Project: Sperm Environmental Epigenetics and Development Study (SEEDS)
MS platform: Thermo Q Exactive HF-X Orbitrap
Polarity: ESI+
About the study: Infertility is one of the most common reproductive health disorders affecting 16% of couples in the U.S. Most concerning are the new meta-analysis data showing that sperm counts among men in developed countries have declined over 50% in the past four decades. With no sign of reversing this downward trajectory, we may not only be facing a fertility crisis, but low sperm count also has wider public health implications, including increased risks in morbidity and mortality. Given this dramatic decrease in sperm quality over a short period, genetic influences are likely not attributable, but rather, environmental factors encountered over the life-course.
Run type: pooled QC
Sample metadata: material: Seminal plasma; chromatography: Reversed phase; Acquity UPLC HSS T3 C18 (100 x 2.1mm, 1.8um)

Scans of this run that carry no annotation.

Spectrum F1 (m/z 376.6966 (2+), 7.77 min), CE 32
MAIN PEAKS (>15%): 704.979, 386.363, 376.699, 367.689, 345.111, 302.780, 299.113, 236.595, 227.589, 216.090, 215.590, 195.087, 193.504, 156.076, 111.668, 110.071, 84.045, 75.385, 71.833, 58.851

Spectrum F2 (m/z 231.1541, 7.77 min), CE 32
MAIN PEAKS (>15%): 217.032, 213.090, 203.020, 199.022, 187.030, 183.911, 171.080, 147.042, 84.960

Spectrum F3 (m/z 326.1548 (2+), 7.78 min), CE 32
MAIN PEAKS (>15%): 326.152, 302.759, 216.716, 144.596, 88.414, 70.779, 55.012, 54.817

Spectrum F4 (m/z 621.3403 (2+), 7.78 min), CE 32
MAIN PEAKS (>15%): 621.341, 240.134, 129.102
OTHER PEAKS (<15%): 694.412, 647.337, 595.345, 577.336, 548.273, 419.226, 297.156, 234.108, 217.082, 197.129, 186.124, 147.077, 130.106, 130.050, 129.066, 102.055, 86.096

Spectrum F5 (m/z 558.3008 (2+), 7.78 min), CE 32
MAIN PEAKS (>15%): 204.098, 187.071, 185.165, 133.061, 86.097
OTHER PEAKS (<15%): 813.437, 700.348, 572.287, 554.276, 473.227, 360.142, 259.092, 242.151, 231.098, 213.160, 213.087, 212.103, 136.076, 110.071, 102.055, 101.071, 87.055, 84.045

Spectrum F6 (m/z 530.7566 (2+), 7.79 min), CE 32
MAIN PEAKS (>15%): 834.419, 833.417, 732.368, 603.327, 530.756, 522.744, 522.246, 521.750, 513.239, 507.243, 474.278, 375.217, 329.147, 228.098, 205.097, 200.103, 188.071, 183.077, 159.092, 141.066, 131.081, 129.102, 113.071, 112.087, 87.055, 86.097, 84.044
OTHER PEAKS (<15%): 604.329

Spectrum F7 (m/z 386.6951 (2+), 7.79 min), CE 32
MAIN PEAKS (>15%): 298.141, 248.116, 243.133, 197.130, 132.101, 101.071, 86.096, 84.044
OTHER PEAKS (<15%): 313.185, 254.144, 241.119, 216.100, 213.126, 156.104, 129.066, 110.072, 87.534, 72.081

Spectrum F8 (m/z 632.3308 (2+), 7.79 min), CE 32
MAIN PEAKS (>15%): 632.332, 129.102
OTHER PEAKS (<15%): 1030.561, 910.499, 783.408, 782.405, 669.321, 624.313, 623.823, 623.331, 595.344, 577.333, 570.251, 549.306, 541.274, 441.206, 256.089, 240.135, 234.110, 208.106, 197.129, 147.077, 136.076, 130.050, 129.070, 120.082, 110.072, 102.055

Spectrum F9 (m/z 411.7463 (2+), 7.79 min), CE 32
MAIN PEAKS (>15%): 721.432, 593.400, 592.400, 433.302, 411.747, 402.737, 394.246, 393.228, 346.202, 295.172, 294.170, 249.164, 231.097, 203.103, 193.036, 168.065, 140.070, 132.102, 110.071, 102.055, 86.096, 84.044, 74.060
OTHER PEAKS (<15%): 358.405, 350.242, 337.199, 102.816, 81.070

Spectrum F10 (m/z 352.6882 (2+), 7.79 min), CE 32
MAIN PEAKS (>15%): 682.388, 367.205, 352.688, 302.809, 211.109, 203.102, 183.115, 115.087, 110.072, 86.096, 70.065
OTHER PEAKS (<15%): 216.034, 84.009, 57.196

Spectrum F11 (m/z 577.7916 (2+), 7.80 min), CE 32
MAIN PEAKS (>15%): 631.310, 568.763, 233.165, 136.076, 129.103, 120.081, 110.071, 86.097, 84.081, 84.044
OTHER PEAKS (<15%): 756.353, 631.814, 582.283, 581.783, 569.271, 532.777, 520.242, 266.124, 261.160, 249.098, 245.079, 207.149, 197.128, 185.165, 143.083, 129.067, 102.055, 101.071

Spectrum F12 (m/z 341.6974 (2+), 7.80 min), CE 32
MAIN PEAKS (>15%): 480.297, 452.298, 367.207, 332.693, 203.102, 86.097, 70.065
OTHER PEAKS (<15%): 217.280, 183.114, 118.303, 117.073, 116.071, 115.088, 112.088, 85.874

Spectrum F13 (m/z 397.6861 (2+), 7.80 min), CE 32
MAIN PEAKS (>15%): 281.193, 280.189, 86.096
OTHER PEAKS (<15%): 379.267, 305.858, 282.195, 144.739, 120.081, 116.441, 99.081, 84.045, 82.074, 81.070, 78.980

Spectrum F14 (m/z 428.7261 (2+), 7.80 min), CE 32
MAIN PEAKS (>15%): 577.290, 524.767, 422.208, 421.878, 412.871, 412.197, 410.199, 406.871, 197.129, 130.050, 129.103, 129.068, 102.055, 101.071, 86.097, 84.081, 84.044, 72.081
OTHER PEAKS (<15%): 422.881, 416.532, 416.200, 413.207, 348.179, 198.135, 151.087, 148.043, 147.077, 60.045

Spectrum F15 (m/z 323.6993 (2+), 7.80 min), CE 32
MAIN PEAKS (>15%): 323.699, 315.194, 314.695, 308.937, 218.868, 208.883, 175.119
OTHER PEAKS (<15%): 312.181, 276.867, 220.882, 219.867, 191.879, 190.875, 156.076, 110.070, 70.065

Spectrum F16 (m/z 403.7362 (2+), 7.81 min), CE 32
MAIN PEAKS (>15%): 534.251, 403.735, 302.822, 215.804, 136.314, 79.789

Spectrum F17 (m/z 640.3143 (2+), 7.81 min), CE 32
MAIN PEAKS (>15%): 640.315
OTHER PEAKS (<15%): 815.402, 766.389, 632.305, 631.803, 631.310, 622.807, 576.786, 576.285, 567.263, 549.270, 543.268, 524.264, 523.766, 464.237, 463.734, 455.223, 347.183, 233.164, 197.129, 136.076, 130.050, 129.102, 129.066, 120.081, 110.071, 102.055, 101.071

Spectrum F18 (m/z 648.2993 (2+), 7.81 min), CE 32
MAIN PEAKS (>15%): 639.790, 639.294, 597.287, 596.787, 587.778, 233.165, 136.076, 129.102, 120.081, 110.072, 102.055, 101.070
OTHER PEAKS (<15%): 744.379, 694.354, 644.938, 644.741, 638.803, 597.787, 588.274, 575.261, 551.259, 462.295, 312.064, 240.135, 201.124, 186.123, 147.076, 130.050

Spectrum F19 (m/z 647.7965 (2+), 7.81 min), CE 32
MAIN PEAKS (>15%): 694.355, 639.295, 597.288, 596.789, 587.789, 233.166, 186.122, 136.076, 129.102, 120.081, 110.072, 101.071
OTHER PEAKS (<15%): 743.883, 644.537, 644.331, 643.060, 638.796, 588.270, 581.783, 575.269, 551.258, 531.747, 240.135, 201.124, 187.109, 147.077, 130.050, 102.055

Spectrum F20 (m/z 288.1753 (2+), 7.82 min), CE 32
MAIN PEAKS (>15%): 461.301, 415.285, 250.153, 249.652, 230.136, 227.149, 226.649, 217.643, 99.044, 99.008, 87.055
OTHER PEAKS (<15%): 541.295, 302.767, 242.929, 240.645, 231.639, 218.144, 139.087, 115.142, 91.304, 70.029

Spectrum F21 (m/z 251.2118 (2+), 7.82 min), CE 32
MAIN PEAKS (>15%): 251.211, 243.201, 242.698, 236.991, 218.979, 206.980, 188.970, 112.112, 58.065
OTHER PEAKS (<15%): 373.289, 237.073, 236.946, 204.965, 193.084, 174.953, 159.013, 98.984, 83.303, 66.624, 60.278

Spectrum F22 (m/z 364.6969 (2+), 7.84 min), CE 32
MAIN PEAKS (>15%): 617.342, 376.159, 347.182, 346.681, 338.187, 337.681, 195.088, 182.081, 178.061, 167.093, 136.076, 110.071
OTHER PEAKS (<15%): 493.284, 465.285, 408.267, 336.932, 323.682, 316.656, 299.200, 275.198, 165.055, 147.116, 122.071, 107.085, 95.085, 91.055, 79.054, 55.054

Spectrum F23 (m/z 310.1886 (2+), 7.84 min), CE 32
MAIN PEAKS (>15%): 310.190, 301.183, 287.687, 287.186, 278.680, 278.181, 264.183, 255.178, 110.071
OTHER PEAKS (<15%): 464.312, 301.687, 296.914, 269.675, 269.177, 263.900, 255.678, 246.174, 227.148

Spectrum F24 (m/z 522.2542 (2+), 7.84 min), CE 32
MAIN PEAKS (>15%): 761.374, 760.384, 662.321, 661.314, 532.273, 284.124, 256.129, 240.136, 239.102, 229.118, 212.140, 201.125, 183.113, 120.081, 110.071, 84.045
OTHER PEAKS (<15%): 433.208, 416.177, 241.136, 211.108, 157.062, 152.072, 129.103, 113.071, 88.040, 87.055, 86.097, 84.081

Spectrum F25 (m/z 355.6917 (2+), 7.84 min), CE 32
MAIN PEAKS (>15%): 617.341, 376.161, 346.687, 337.680, 299.201, 195.088, 182.082, 178.062, 167.094, 136.076, 110.072, 107.086, 86.096
OTHER PEAKS (<15%): 465.287, 408.264, 338.179, 267.123, 165.091, 165.056, 162.113, 134.117, 131.086, 122.071, 119.086, 105.070, 91.055, 81.070, 55.054

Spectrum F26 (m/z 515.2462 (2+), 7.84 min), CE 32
MAIN PEAKS (>15%): 746.368, 647.300, 532.273, 284.126, 256.129, 240.136, 187.146, 129.103, 110.072, 86.097, 84.081, 84.045, 72.081
OTHER PEAKS (<15%): 747.376, 504.588, 463.222, 251.140, 239.151, 239.103, 212.141, 187.111, 157.063, 136.077, 120.081, 112.087, 102.055, 101.072, 88.040

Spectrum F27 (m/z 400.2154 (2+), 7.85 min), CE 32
MAIN PEAKS (>15%): 516.810, 430.172, 382.706, 382.208, 373.698, 373.195, 302.825, 299.202, 249.100, 248.113, 221.104, 220.111, 136.077, 110.071, 107.085, 85.520, 84.044

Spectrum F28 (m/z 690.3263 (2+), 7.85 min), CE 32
MAIN PEAKS (>15%): 942.395, 941.400, 471.203, 421.245, 411.261, 326.171, 136.076, 129.103, 110.071
OTHER PEAKS (<15%): 923.376, 844.350, 836.384, 744.879, 744.390, 695.350, 694.854, 471.705, 469.195, 442.194, 439.255, 393.247, 356.109, 308.161, 243.103, 197.129, 187.143, 102.055, 101.071

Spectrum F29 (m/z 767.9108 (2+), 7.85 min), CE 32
MAIN PEAKS (>15%): 758.896, 263.140, 249.098, 235.146, 136.076, 129.103, 120.081, 110.072
OTHER PEAKS (<15%): 914.439, 880.873, 801.436, 800.922, 800.432, 762.366, 759.391, 756.331, 744.892, 694.841, 460.249, 243.142, 226.118, 209.094, 195.084, 189.086, 186.124, 161.092, 147.077, 130.048

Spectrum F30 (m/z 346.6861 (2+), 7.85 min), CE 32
MAIN PEAKS (>15%): 617.331, 461.295, 376.157, 329.172, 302.769, 287.147, 252.107, 203.128, 197.081, 195.088, 178.061, 167.093, 165.052, 147.118, 139.113, 136.076, 121.102, 110.072, 95.086, 91.053, 85.028, 81.070, 74.060
OTHER PEAKS (<15%): 403.987, 299.202, 277.041, 112.263, 56.050

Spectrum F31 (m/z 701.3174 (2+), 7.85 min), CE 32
MAIN PEAKS (>15%): 963.395, 890.172, 853.150, 852.814, 852.477, 852.138, 815.470, 815.128, 809.794, 809.453, 611.850, 462.298, 201.123, 132.102, 129.102, 110.072, 101.071
OTHER PEAKS (<15%): 889.828, 810.126, 794.422, 639.614, 639.359, 611.602, 343.159, 293.112, 249.124, 245.187, 229.117

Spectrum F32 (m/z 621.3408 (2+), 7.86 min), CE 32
MAIN PEAKS (>15%): 621.340, 136.076, 129.102, 120.081, 110.072, 102.055, 86.096
OTHER PEAKS (<15%): 820.904, 820.396, 764.364, 763.867, 763.358, 714.328, 673.805, 673.309, 609.785, 609.286, 608.784, 595.340, 548.274, 240.137, 234.108, 195.087, 186.125, 185.166, 147.077, 130.050, 101.071

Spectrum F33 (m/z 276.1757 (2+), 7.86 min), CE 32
MAIN PEAKS (>15%): 360.739, 266.678, 244.040, 236.881, 218.867, 214.651, 130.066, 84.081, 72.937

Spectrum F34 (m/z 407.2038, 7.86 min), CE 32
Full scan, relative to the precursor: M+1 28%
MAIN PEAKS (>15%): 407.204
OTHER PEAKS (<15%): 389.195, 143.021, 110.072, 86.096, 81.960

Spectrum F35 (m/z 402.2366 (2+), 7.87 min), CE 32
MAIN PEAKS (>15%): 444.287, 402.237, 129.103, 84.081
OTHER PEAKS (<15%): 657.349, 640.317, 639.365, 529.306, 511.296, 469.262, 445.279, 426.275, 393.732, 393.235, 332.194, 317.210, 299.198, 240.134, 195.087, 147.113, 130.085, 116.445, 110.071, 84.044, 82.017, 72.929, 67.054, 63.034

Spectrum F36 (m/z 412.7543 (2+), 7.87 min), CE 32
MAIN PEAKS (>15%): 594.410, 412.756, 395.231, 394.228, 301.139, 203.104, 86.096, 84.044, 74.060
OTHER PEAKS (<15%): 723.449, 595.409, 542.614, 481.323, 435.325, 352.251, 350.198, 347.204, 231.097, 189.016, 185.092, 171.004, 168.067, 161.344, 140.071, 132.102, 103.053, 102.054, 84.081

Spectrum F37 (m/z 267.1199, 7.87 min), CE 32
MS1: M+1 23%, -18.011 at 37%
MAIN PEAKS (>15%): 267.118, 253.054, 193.083
OTHER PEAKS (<15%): 197.079

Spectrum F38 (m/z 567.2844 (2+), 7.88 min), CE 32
MAIN PEAKS (>15%): 674.292, 563.481, 563.283, 561.289, 560.992, 202.081, 201.125, 159.092, 136.075, 129.102, 120.081, 110.072, 87.055, 86.097, 84.081, 84.045
OTHER PEAKS (<15%): 932.468, 702.397, 694.361, 562.290, 560.635, 558.286, 478.233, 226.119, 156.077, 102.055, 101.071, 91.054

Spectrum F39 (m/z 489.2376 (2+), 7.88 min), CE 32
MAIN PEAKS (>15%): 711.325, 501.201, 471.240, 445.306, 358.161, 342.182, 329.190, 302.801, 299.641, 245.191, 245.078, 217.082, 201.125, 138.505, 120.081, 114.105, 110.071, 86.097, 84.080, 84.045, 72.081, 70.065

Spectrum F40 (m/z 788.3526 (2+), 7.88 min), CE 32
MAIN PEAKS (>15%): 136.077, 129.102, 120.082, 110.071
OTHER PEAKS (<15%): 1555.430, 1554.417, 1553.481, 783.646, 760.354, 749.111, 507.233, 421.229, 379.208, 302.800, 201.124, 195.087, 189.086, 185.166, 111.074

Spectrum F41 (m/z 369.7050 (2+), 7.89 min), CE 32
MAIN PEAKS (>15%): 649.295, 608.360, 326.182, 264.777, 161.134, 147.117, 135.117, 125.101, 109.100, 95.086, 54.271

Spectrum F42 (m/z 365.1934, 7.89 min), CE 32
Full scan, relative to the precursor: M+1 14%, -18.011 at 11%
MAIN PEAKS (>15%): 365.194
OTHER PEAKS (<15%): 347.183, 110.071

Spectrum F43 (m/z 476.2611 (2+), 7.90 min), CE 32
MAIN PEAKS (>15%): 751.399, 201.124, 173.129, 101.071, 86.096
OTHER PEAKS (<15%): 752.390, 363.165, 235.108, 207.111, 174.132, 147.114, 129.103, 128.108, 120.081, 110.072, 87.055, 84.081, 84.045

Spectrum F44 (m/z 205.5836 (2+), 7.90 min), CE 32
MAIN PEAKS (>15%): 191.972, 190.997, 177.957, 163.978, 159.946, 145.967, 131.049, 127.956, 84.045
OTHER PEAKS (<15%): 313.107, 187.004, 173.960, 172.984, 149.024, 144.958, 141.936, 130.944, 128.036, 119.952, 116.053, 103.055, 102.948, 101.941, 84.960, 83.930

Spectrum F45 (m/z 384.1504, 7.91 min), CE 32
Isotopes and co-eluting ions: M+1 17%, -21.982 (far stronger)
MAIN PEAKS (>15%): 384.150, 160.035
OTHER PEAKS (<15%): 287.100, 120.081, 110.071

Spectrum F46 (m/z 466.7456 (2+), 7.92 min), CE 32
MAIN PEAKS (>15%): 815.413, 703.400, 702.394, 629.329, 585.316, 516.242, 408.208, 394.208, 351.188, 304.163, 287.138, 269.124, 231.097, 203.103, 185.092, 168.066, 159.093, 140.070, 132.081, 130.066, 118.086, 112.088, 102.055, 84.044, 74.060, 72.081, 70.065
OTHER PEAKS (<15%): 831.437

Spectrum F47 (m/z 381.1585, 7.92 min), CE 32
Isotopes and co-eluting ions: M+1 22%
MAIN PEAKS (>15%): 381.161, 363.148
OTHER PEAKS (<15%): 345.137, 327.126, 302.780

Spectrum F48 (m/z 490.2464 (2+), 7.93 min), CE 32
MAIN PEAKS (>15%): 751.621, 472.266, 446.300, 444.287, 201.125, 182.082, 156.078, 136.077, 129.103, 120.082, 110.071, 86.097, 85.774, 84.081, 84.045, 70.066

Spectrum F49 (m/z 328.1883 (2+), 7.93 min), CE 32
MAIN PEAKS (>15%): 371.153, 353.137, 301.087, 267.110, 249.100, 156.077, 125.097, 120.081, 110.071, 107.086, 98.984, 61.605

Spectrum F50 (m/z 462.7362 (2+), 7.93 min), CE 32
MAIN PEAKS (>15%): 694.390, 451.238, 447.528, 444.249, 398.245, 302.790, 215.847, 148.293, 129.103, 120.081, 110.072, 102.055, 86.097, 84.080, 84.044, 70.065

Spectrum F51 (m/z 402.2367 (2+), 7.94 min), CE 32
MAIN PEAKS (>15%): 444.287, 402.238, 129.102, 84.081
OTHER PEAKS (<15%): 511.288, 445.286, 426.280, 393.742, 393.236, 317.208, 302.798, 270.969, 195.088, 147.114, 130.086, 110.072, 84.044, 72.680
